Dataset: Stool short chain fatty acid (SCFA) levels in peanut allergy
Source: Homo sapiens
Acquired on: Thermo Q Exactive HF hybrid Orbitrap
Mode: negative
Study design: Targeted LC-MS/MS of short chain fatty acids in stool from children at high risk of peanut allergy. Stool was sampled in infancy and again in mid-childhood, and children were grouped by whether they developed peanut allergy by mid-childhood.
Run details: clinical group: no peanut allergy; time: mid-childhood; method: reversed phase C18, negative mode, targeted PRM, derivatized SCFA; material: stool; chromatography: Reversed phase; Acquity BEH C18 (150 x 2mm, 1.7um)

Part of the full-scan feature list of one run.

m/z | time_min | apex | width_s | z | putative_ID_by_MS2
182.921 | 6.92 | 5.5e4 | 70 | - |
416.133 | 6.92 | 3.2e4 | 3 | - |
250.072 | 6.93 | 4.3e4 | 4 | - |
458.162 | 6.93 | 2.5e4 | 3 | - |
322.066 | 6.94 | 2.6e4 | 4 | - |
209.070 | 6.94 | 6.8e4 | 3 | - |
208.073 | 6.95 | 6.0e6 | 4 | 1 |
244.050 | 6.95 | 4.8e5 | 4 | 1 |
254.078 | 6.95 | 7.7e4 | 4 | 1 |
304.964 | 6.95 | 6.5e4 | 4 | - |
271.069 | 6.95 | 1.6e5 | 4 | 1 |
180.923 | 6.95 | 1.3e5 | 11 | - |
306.962 | 6.95 | 4.5e4 | 4 | - |
213.050 | 6.96 | 6.1e4 | 1 | - |
180.989 | 6.96 | 3.2e4 | 45 | - |
316.094 | 7.00 | 6.7e4 | 3 | 1 |
213.056 | 7.01 | 3.4e4 | 3 | 1 |
257.819 | 7.05 | 7.9e4 | 64 | - |
244.986 | 7.08 | 9.5e4 | 55 | - |
319.080 | 7.08 | 3.4e4 | 3 | - |
287.045 | 7.09 | 3.4e4 | 3 | - |
259.817 | 7.12 | 2.7e4 | 64 | - |
215.868 | 7.16 | 1.4e5 | 66 | - |
180.041 | 7.19 | 3.1e4 | 3 | - |
169.833 | 7.23 | 2.9e5 | 62 | - |
167.836 | 7.23 | 2.4e5 | 63 | - |
263.890 | 7.23 | 4.8e4 | 64 | - |
173.829 | 7.24 | 3.5e4 | 63 | - |
267.848 | 7.24 | 3.9e4 | 65 | - |
261.893 | 7.29 | 6.8e4 | 65 | - |
266.079 | 7.30 | 1.9e5 | 4 | 1 |
234.052 | 7.32 | 5.6e4 | 4 | 1 |
260.045 | 7.33 | 4.3e5 | 3 | 1 |
306.050 | 7.33 | 3.3e5 | 3 | 1 |
296.021 | 7.33 | 4.8e4 | 3 | - |
203.148 | 7.34 | 3.4e4 | 3 | - |
296.145 | 7.39 | 1.7e5 | 4 | 1 |
272.035 | 7.40 | 4.9e5 | 3 | 1 |
321.192 | 7.44 | 2.5e4 | 19 | - |
294.110 | 7.47 | 2.9e4 | 6 | - |
265.851 | 7.53 | 5.4e4 | 65 | - |
445.123 | 7.55 | 9.6e4 | 3 | 1 |
203.148 | 7.55 | 6.2e4 | 4 | 1 |
171.831 | 7.56 | 9.5e4 | 63 | - |
255.822 | 7.56 | 7.6e4 | 65 | - |
182.988 | 7.61 | 7.9e4 | 64 | - |
228.994 | 7.66 | 7.9e4 | 62 | - |
170.833 | 7.66 | 2.6e4 | 64 | - |
287.045 | 7.73 | 3.2e4 | 3 | - |
220.073 | 7.74 | 8.1e4 | 4 | 1 |
192.929 | 7.76 | 2.2e5 | 72 | - |
265.926 | 7.77 | 1.9e5 | 3 | 1 |
284.072 | 7.81 | 4.1e4 | 3 | 1 |
302.183 | 7.81 | 3.8e4 | 3 | 1 |
252.099 | 7.82 | 2.0e5 | 3 | 1 |
280.094 | 7.87 | 1.0e5 | 4 | 1 |
250.103 | 7.87 | 2.7e4 | 3 | - |
296.108 | 7.87 | 2.9e4 | 3 | - |
201.113 | 7.89 | 4.8e4 | 9 | - |
173.996 | 7.93 | 9.6e4 | 4 | - |
277.047 | 7.93 | 6.1e4 | 2 | 1 |
184.025 | 7.94 | 3.9e4 | 4 | - |
175.993 | 7.94 | 3.4e4 | 3 | - |
225.047 | 8.02 | 2.4e5 | 1 | - |
228.126 | 8.02 | 5.6e4 | 4 | - |
276.992 | 8.03 | 9.9e4 | 66 | - |
323.006 | 8.03 | 5.2e4 | 4 | - |
349.973 | 8.03 | 4.4e4 | 5 | - |
324.999 | 8.03 | 2.6e4 | 5 | - |
321.998 | 8.04 | 4.0e5 | 5 | 1 |
291.008 | 8.04 | 1.0e5 | 85 | - |
257.006 | 8.04 | 3.5e4 | 27 | - |
317.004 | 8.04 | 3.1e4 | 3 | - |
329.028 | 8.04 | 3.0e4 | 5 | - |
182.101 | 8.04 | 2.7e4 | 4 | - |
334.026 | 8.04 | 2.7e4 | 2 | - |
225.107 | 8.05 | 9.2e7 | 4 | 1 |
261.084 | 8.05 | 9.2e6 | 4 | 1 |
288.103 | 8.05 | 1.5e6 | 5 | 1 |
271.113 | 8.05 | 1.3e6 | 4 | 1 |
226.104 | 8.05 | 8.9e5 | 4 | 1 |
451.223 | 8.05 | 4.7e5 | 3 | 1 |
487.199 | 8.05 | 4.5e5 | 3 | 1 |
293.095 | 8.05 | 2.3e5 | 4 | - |
343.044 | 8.05 | 1.3e5 | 4 | - |
262.082 | 8.05 | 1.1e5 | 3 | - |
438.018 | 8.05 | 1.1e5 | 4 | 1 |
323.075 | 8.05 | 9.2e4 | 4 | - |
315.139 | 8.05 | 8.2e4 | 3 | - |
323.085 | 8.05 | 7.7e4 | 3 | - |
313.124 | 8.05 | 4.7e4 | 3 | - |
264.078 | 8.05 | 3.9e4 | 3 | - |
272.110 | 8.05 | 3.1e4 | 3 | - |
485.184 | 8.05 | 2.9e4 | 3 | - |
339.101 | 8.06 | 4.4e5 | 4 | 1 |
370.030 | 8.06 | 1.2e5 | 4 | - |
260.078 | 8.06 | 6.0e4 | 3 | - |
360.002 | 8.06 | 4.5e4 | 4 | - |
333.018 | 8.06 | 4.0e4 | 2 | - |
206.989 | 8.06 | 3.1e4 | 7 | - |
305.034 | 8.06 | 2.6e4 | 4 | - |
307.003 | 8.06 | 2.5e4 | 8 | - |
224.101 | 8.07 | 3.5e5 | 3 | - |
323.996 | 8.07 | 2.6e5 | 5 | - |
327.033 | 8.07 | 8.8e4 | 4 | - |
332.027 | 8.07 | 4.6e4 | 5 | - |
239.015 | 8.07 | 3.8e4 | 3 | - |
325.004 | 8.07 | 3.6e4 | 5 | - |
325.994 | 8.07 | 6.2e4 | 5 | - |
211.000 | 8.07 | 6.1e4 | 66 | - |
260.063 | 8.07 | 5.5e4 | 4 | - |
227.107 | 8.08 | 7.5e4 | 1 | - |
351.970 | 8.08 | 3.6e4 | 5 | - |
222.089 | 8.08 | 1.9e6 | 4 | 1 | C10H12N3O3-
258.065 | 8.08 | 1.7e5 | 4 | - |
309.140 | 8.08 | 6.0e4 | 4 | - |
268.094 | 8.08 | 2.9e4 | 3 | - |
212.995 | 8.08 | 2.5e4 | 66 | - |
285.084 | 8.09 | 5.3e4 | 3 | - |
296.145 | 8.09 | 5.2e4 | 3 | - |
165.894 | 8.09 | 2.6e4 | 5 | - |
188.998 | 8.10 | 3.1e4 | 121 | - |
280.094 | 8.11 | 2.7e4 | 3 | - |
255.822 | 8.11 | 5.9e4 | 4 | - |
257.820 | 8.11 | 5.9e4 | 4 | - |
171.830 | 8.11 | 2.7e4 | 2 | - |
207.837 | 8.12 | 1.6e5 | 5 | - |
167.836 | 8.12 | 1.3e5 | 2 | - |
169.833 | 8.12 | 1.2e5 | 3 | - |
215.868 | 8.12 | 1.1e5 | 4 | - |
261.893 | 8.12 | 4.5e4 | 3 | - |
171.831 | 8.12 | 4.1e4 | 2 | - |
263.890 | 8.12 | 3.1e4 | 4 | - |
267.848 | 8.12 | 3.0e4 | 4 | - |
217.866 | 8.12 | 7.2e4 | 4 | - |
228.994 | 8.12 | 5.7e4 | 5 | - |
182.921 | 8.13 | 5.4e4 | 5 | - |
232.764 | 8.13 | 2.8e4 | 4 | - |
229.132 | 8.13 | 1.6e5 | 3 | 1 |
254.061 | 8.15 | 9.9e4 | 3 | - |
275.017 | 8.15 | 4.7e4 | 48 | - |
349.973 | 8.16 | 5.9e4 | 4 | - |
490.200 | 8.16 | 2.8e4 | 3 | - |
339.101 | 8.16 | 4.1e5 | 4 | - |
308.998 | 8.16 | 1.4e5 | 59 | - |
323.006 | 8.16 | 6.5e4 | 4 | - |
182.921 | 8.16 | 5.5e4 | 1 | - |
351.970 | 8.16 | 3.0e4 | 5 | - |
205.029 | 8.16 | 2.8e4 | 61 | - |
288.103 | 8.17 | 1.6e6 | 5 | 1 |
293.095 | 8.17 | 2.2e5 | 3 | 1 |
323.075 | 8.17 | 8.7e4 | 4 | - |
323.085 | 8.17 | 6.3e4 | 4 | - |
191.013 | 8.17 | 4.0e4 | 77 | - |
224.213 | 8.17 | 3.1e4 | 4 | - |
225.107 | 8.17 | 8.0e7 | 4 | 1 |
261.084 | 8.17 | 7.9e6 | 4 | 1 |
271.113 | 8.17 | 1.5e6 | 4 | 1 |
226.105 | 8.17 | 7.9e5 | 4 | 1 |
451.223 | 8.17 | 4.7e5 | 3 | 1 |
370.030 | 8.17 | 1.4e5 | 4 | 1 |
327.033 | 8.17 | 9.7e4 | 4 | - |
315.140 | 8.17 | 7.5e4 | 4 | - |
360.002 | 8.17 | 5.7e4 | 4 | - |
325.994 | 8.17 | 5.3e4 | 6 | - |
332.027 | 8.17 | 4.9e4 | 3 | - |
325.004 | 8.17 | 4.5e4 | 4 | - |
264.078 | 8.17 | 3.8e4 | 3 | - |
313.124 | 8.17 | 3.7e4 | 3 | - |
178.815 | 8.17 | 3.0e4 | 14 | - |
329.028 | 8.17 | 3.0e4 | 4 | - |
182.101 | 8.17 | 2.9e4 | 3 | - |
304.987 | 8.17 | 2.9e4 | 31 | - |
173.003 | 8.17 | 2.7e4 | 8 | - |
289.100 | 8.17 | 2.7e4 | 4 | - |
260.078 | 8.17 | 2.5e4 | 4 | - |
487.199 | 8.17 | 3.7e5 | 4 | 1 |
321.998 | 8.17 | 3.5e5 | 6 | - |
343.044 | 8.17 | 1.4e5 | 4 | - |
262.082 | 8.17 | 9.6e4 | 4 | - |
485.184 | 8.17 | 2.6e4 | 3 | - |
438.018 | 8.18 | 1.4e5 | 4 | 1 |
309.140 | 8.18 | 6.2e4 | 4 | - |
448.204 | 8.18 | 6.1e4 | 3 | - |
182.921 | 8.18 | 5.6e4 | 63 | - |
484.180 | 8.18 | 4.3e4 | 3 | - |
245.002 | 8.18 | 4.0e4 | 13 | - |
317.004 | 8.18 | 3.6e4 | 3 | - |
286.996 | 8.18 | 3.0e4 | 20 | - |
224.101 | 8.18 | 2.3e5 | 4 | - |
403.101 | 8.18 | 1.2e5 | 3 | 1 |
223.086 | 8.19 | 6.4e4 | 4 | - |
340.104 | 8.19 | 5.8e4 | 4 | - |
336.082 | 8.19 | 4.0e4 | 3 | - |
236.999 | 8.19 | 3.1e4 | 4 | - |
349.013 | 8.19 | 3.0e4 | 2 | - |
324.999 | 8.19 | 3.0e4 | 3 | - |
222.089 | 8.20 | 5.9e6 | 4 | 1 | C10H12N3O3-
258.065 | 8.20 | 5.3e5 | 4 | 1 |
285.084 | 8.20 | 1.2e5 | 4 | 1 |
225.169 | 8.21 | 1.0e5 | 2 | - |
268.094 | 8.21 | 7.6e4 | 4 | - |
318.979 | 8.21 | 5.0e4 | 3 | - |
320.977 | 8.21 | 2.7e4 | 4 | - |
458.144 | 8.22 | 7.4e4 | 3 | - |
205.840 | 8.24 | 1.8e5 | 60 | - |
261.893 | 8.25 | 5.2e4 | 35 | - |
163.897 | 8.27 | 7.6e4 | 61 | - |
217.866 | 8.27 | 7.0e4 | 55 | - |
280.094 | 8.30 | 3.3e4 | 4 | - |
228.161 | 8.30 | 2.6e4 | 5 | - |
325.095 | 8.30 | 4.0e4 | 3 | 1 |
207.837 | 8.33 | 1.6e5 | 60 | - |
215.868 | 8.33 | 1.1e5 | 60 | - |
257.820 | 8.33 | 6.9e4 | 59 | - |
265.851 | 8.33 | 4.7e4 | 60 | - |
166.014 | 8.33 | 2.5e4 | 1 | - |
171.831 | 8.35 | 7.8e4 | 57 | - |
263.890 | 8.35 | 3.7e4 | 37 | - |
267.848 | 8.38 | 3.2e4 | 54 | - |
316.198 | 8.38 | 1.0e5 | 3 | 1 |
173.829 | 8.38 | 2.8e4 | 58 | - |
417.117 | 8.42 | 1.1e5 | 3 | 1 |
167.836 | 8.44 | 2.1e5 | 58 | - |
306.074 | 8.46 | 2.7e4 | 3 | - |
255.822 | 8.47 | 6.4e4 | 59 | - |
465.287 | 8.50 | 2.9e4 | 2 | 1 |
169.833 | 8.50 | 2.4e5 | 57 | - |
230.986 | 8.58 | 2.8e4 | 23 | - |
222.052 | 8.61 | 3.7e4 | 3 | - |
456.128 | 8.63 | 8.4e4 | 3 | 1 |
379.235 | 8.63 | 3.1e4 | 14 | 1 |
423.084 | 8.63 | 2.8e4 | 3 | - |
387.107 | 8.64 | 2.4e5 | 3 | 1 |
310.161 | 8.65 | 1.0e5 | 3 | 1 |
347.245 | 8.69 | 5.8e4 | 3 | 1 |
294.983 | 8.77 | 4.3e4 | 48 | - |
351.193 | 8.80 | 8.9e4 | 3 | 1 |
305.188 | 8.80 | 3.1e4 | 3 | 1 |
165.978 | 8.81 | 1.2e5 | 3 | 1 |
363.775 | 8.81 | 3.4e4 | 4 | - |
267.873 | 8.81 | 3.3e4 | 3 | - |
263.878 | 8.81 | 2.1e5 | 3 | 1 |
361.777 | 8.82 | 2.6e4 | 3 | - |
231.006 | 8.87 | 5.5e4 | 29 | - |
293.007 | 8.89 | 1.3e5 | 35 | - |
322.141 | 8.90 | 6.0e4 | 3 | 1 |
401.122 | 8.93 | 1.7e5 | 3 | 1 |
437.099 | 8.93 | 3.2e4 | 3 | - |
228.991 | 8.94 | 9.1e4 | 30 | - |
215.129 | 8.95 | 1.6e5 | 5 | - |
274.997 | 8.97 | 3.3e4 | 37 | - |
266.115 | 8.97 | 3.6e5 | 3 | 1 |
461.256 | 9.02 | 3.8e4 | 3 | 1 |
347.245 | 9.05 | 3.5e4 | 3 | 1 |
401.122 | 9.08 | 2.8e4 | 3 | - |
245.161 | 9.11 | 4.2e5 | 3 | 1 |
281.138 | 9.11 | 3.1e4 | 3 | - |
247.001 | 9.12 | 1.2e5 | 35 | 1 |
171.980 | 9.12 | 1.8e5 | 3 | 1 |
244.154 | 9.12 | 5.5e4 | 3 | - |
183.004 | 9.18 | 1.6e5 | 3 | 1 |
272.081 | 9.18 | 1.3e5 | 3 | 1 |
236.104 | 9.18 | 1.8e6 | 3 | 1 |
299.100 | 9.18 | 6.9e4 | 3 | 1 |
386.990 | 9.21 | 2.6e4 | 4 | - |
326.989 | 9.22 | 6.9e4 | 51 | - |
360.158 | 9.22 | 5.4e4 | 4 | - |
307.023 | 9.22 | 3.8e4 | 55 | - |
372.023 | 9.22 | 2.8e4 | 5 | - |
333.177 | 9.22 | 3.3e4 | 4 | - |
343.060 | 9.23 | 6.3e4 | 4 | - |
370.026 | 9.23 | 4.6e4 | 5 | - |
369.000 | 9.23 | 4.3e4 | 85 | - |
493.282 | 9.23 | 3.0e4 | 3 | - |
245.161 | 9.24 | 8.5e7 | 4 | 1 |
281.138 | 9.24 | 8.0e6 | 4 | 1 |
291.167 | 9.24 | 2.2e6 | 4 | 1 |
308.157 | 9.24 | 1.8e6 | 4 | 1 |
246.158 | 9.24 | 7.7e5 | 4 | 1 |
491.329 | 9.24 | 7.1e5 | 3 | 1 |
359.154 | 9.24 | 3.8e5 | 4 | - |
342.052 | 9.24 | 3.6e5 | 5 | 1 |
313.149 | 9.24 | 2.7e5 | 4 | 1 |
363.097 | 9.24 | 2.1e5 | 4 | 1 |
390.084 | 9.24 | 1.6e5 | 3 | - |
458.071 | 9.24 | 1.3e5 | 3 | - |
343.138 | 9.24 | 7.4e4 | 4 | - |
335.193 | 9.24 | 7.1e4 | 3 | - |
345.058 | 9.24 | 5.8e4 | 4 | - |
349.082 | 9.24 | 5.0e4 | 4 | - |
352.081 | 9.24 | 5.0e4 | 4 | - |
307.051 | 9.24 | 4.4e4 | 4 | - |
380.055 | 9.24 | 3.5e4 | 4 | - |
235.020 | 9.24 | 2.7e4 | 4 | - |
221.004 | 9.24 | 2.7e4 | 71 | - |
337.014 | 9.24 | 2.5e4 | 24 | - |
389.078 | 9.24 | 2.5e4 | 3 | - |
244.155 | 9.24 | 1.1e7 | 4 | - |
280.131 | 9.24 | 1.0e6 | 3 | - |
282.128 | 9.24 | 3.2e5 | 3 | - |
242.177 | 9.24 | 2.8e5 | 3 | 1 |
307.150 | 9.24 | 2.2e5 | 5 | - |
490.323 | 9.24 | 1.9e5 | 3 | - |
343.129 | 9.24 | 8.7e4 | 4 | - |
329.193 | 9.24 | 5.0e4 | 4 | - |
327.085 | 9.24 | 3.9e4 | 3 | - |
309.154 | 9.24 | 3.5e4 | 4 | - |
335.014 | 9.24 | 2.9e4 | 4 | - |
365.025 | 9.24 | 2.9e4 | 5 | - |
234.762 | 9.24 | 2.6e4 | 10 | - |
290.160 | 9.25 | 2.6e5 | 4 | - |
347.086 | 9.25 | 9.9e4 | 4 | - |
282.135 | 9.25 | 7.2e4 | 4 | - |
346.047 | 9.25 | 4.7e4 | 5 | - |
306.144 | 9.25 | 4.4e4 | 4 | - |
343.043 | 9.25 | 4.4e4 | 4 | - |
312.142 | 9.25 | 4.0e4 | 3 | - |
391.161 | 9.25 | 3.0e4 | 3 | - |
289.012 | 9.25 | 2.9e4 | 7 | - |
271.022 | 9.25 | 2.7e4 | 4 | - |
349.013 | 9.25 | 2.7e4 | 6 | - |
289.008 | 9.25 | 2.5e4 | 4 | - |
243.149 | 9.26 | 1.4e6 | 4 | - |
279.125 | 9.26 | 1.4e5 | 3 | - |
358.148 | 9.26 | 5.7e4 | 4 | - |
182.921 | 9.26 | 5.1e4 | 4 | - |
255.026 | 9.26 | 4.8e4 | 84 | - |
337.058 | 9.26 | 3.0e4 | 5 | - |
362.091 | 9.26 | 2.7e4 | 4 | - |
321.177 | 9.26 | 2.6e4 | 4 | - |
341.045 | 9.26 | 5.0e4 | 5 | - |
241.136 | 9.26 | 3.2e4 | 2 | - |
232.764 | 9.26 | 3.1e4 | 12 | - |
237.036 | 9.26 | 2.8e4 | 56 | - |
294.954 | 9.26 | 2.6e4 | 4 | - |
242.142 | 9.27 | 1.9e5 | 4 | - |
244.224 | 9.27 | 6.1e4 | 4 | - |
336.994 | 9.27 | 2.8e4 | 73 | - |
289.154 | 9.27 | 2.5e4 | 4 | - |
230.766 | 9.28 | 3.1e4 | 10 | - |
182.921 | 9.29 | 4.6e4 | 15 | - |
272.081 | 9.31 | 1.4e5 | 4 | 1 |
236.104 | 9.31 | 2.0e6 | 4 | 1 |
207.837 | 9.31 | 1.1e5 | 13 | - |
282.110 | 9.31 | 3.7e4 | 4 | - |
299.100 | 9.31 | 6.9e4 | 3 | 1 |
215.868 | 9.31 | 5.7e4 | 14 | - |
205.840 | 9.33 | 1.1e5 | 13 | - |
265.851 | 9.33 | 2.8e4 | 13 | - |
160.935 | 9.33 | 2.6e4 | 13 | - |
409.091 | 9.35 | 3.7e4 | 3 | 1 |
215.930 | 9.36 | 3.3e4 | 3 | - |
217.928 | 9.36 | 3.0e4 | 3 | - |
331.080 | 9.39 | 1.3e5 | 3 | 1 |
169.833 | 9.39 | 1.7e5 | 10 | - |
167.836 | 9.39 | 1.5e5 | 11 | - |
209.834 | 9.39 | 3.8e4 | 13 | - |
197.808 | 9.39 | 2.7e4 | 13 | - |
255.822 | 9.40 | 4.2e4 | 12 | - |
171.831 | 9.41 | 5.3e4 | 10 | - |
427.102 | 9.44 | 1.2e5 | 3 | 1 |
300.100 | 9.44 | 1.5e5 | 3 | 1 |
257.819 | 9.44 | 4.2e4 | 12 | - |
358.995 | 9.48 | 7.9e4 | 51 | - |
297.129 | 9.48 | 9.6e4 | 3 | - |
353.116 | 9.49 | 3.6e5 | 4 | - |
343.044 | 9.49 | 4.4e4 | 4 | - |
374.017 | 9.49 | 3.6e4 | 4 | - |
348.041 | 9.49 | 2.7e4 | 2 | - |
225.016 | 9.49 | 2.6e4 | 22 | - |
452.034 | 9.50 | 1.2e5 | 4 | 1 |
323.156 | 9.50 | 5.3e4 | 4 | - |
339.020 | 9.50 | 5.2e4 | 3 | - |
337.018 | 9.50 | 4.3e4 | 4 | - |
152.046 | 9.50 | 2.8e4 | 4 | - |
239.123 | 9.50 | 9.0e7 | 4 | 1 |
275.100 | 9.50 | 8.1e6 | 4 | 1 |
285.129 | 9.50 | 2.1e6 | 4 | 1 |
302.119 | 9.50 | 1.6e6 | 5 | 1 |
240.120 | 9.50 | 9.0e5 | 4 | 1 |
479.254 | 9.50 | 8.3e5 | 3 | 1 |
338.012 | 9.50 | 2.2e5 | 5 | 1 |
384.046 | 9.50 | 1.6e5 | 4 | - |
341.048 | 9.50 | 1.1e5 | 4 | - |
337.091 | 9.50 | 7.2e4 | 4 | - |
337.100 | 9.50 | 5.4e4 | 4 | - |
481.142 | 9.50 | 3.2e4 | 3 | - |
327.140 | 9.50 | 2.8e4 | 4 | - |
365.985 | 9.50 | 2.8e4 | 5 | - |
376.986 | 9.50 | 2.6e4 | 5 | - |
278.094 | 9.50 | 2.5e4 | 4 | - |
307.111 | 9.51 | 2.5e5 | 4 | 1 |
357.059 | 9.51 | 2.0e5 | 4 | - |
276.097 | 9.51 | 8.9e4 | 3 | - |
337.022 | 9.51 | 6.8e4 | 5 | - |
354.120 | 9.51 | 6.3e4 | 4 | - |
226.911 | 9.51 | 4.6e4 | 6 | - |
351.045 | 9.51 | 3.0e4 | 5 | - |
336.014 | 9.52 | 3.4e5 | 5 | - |
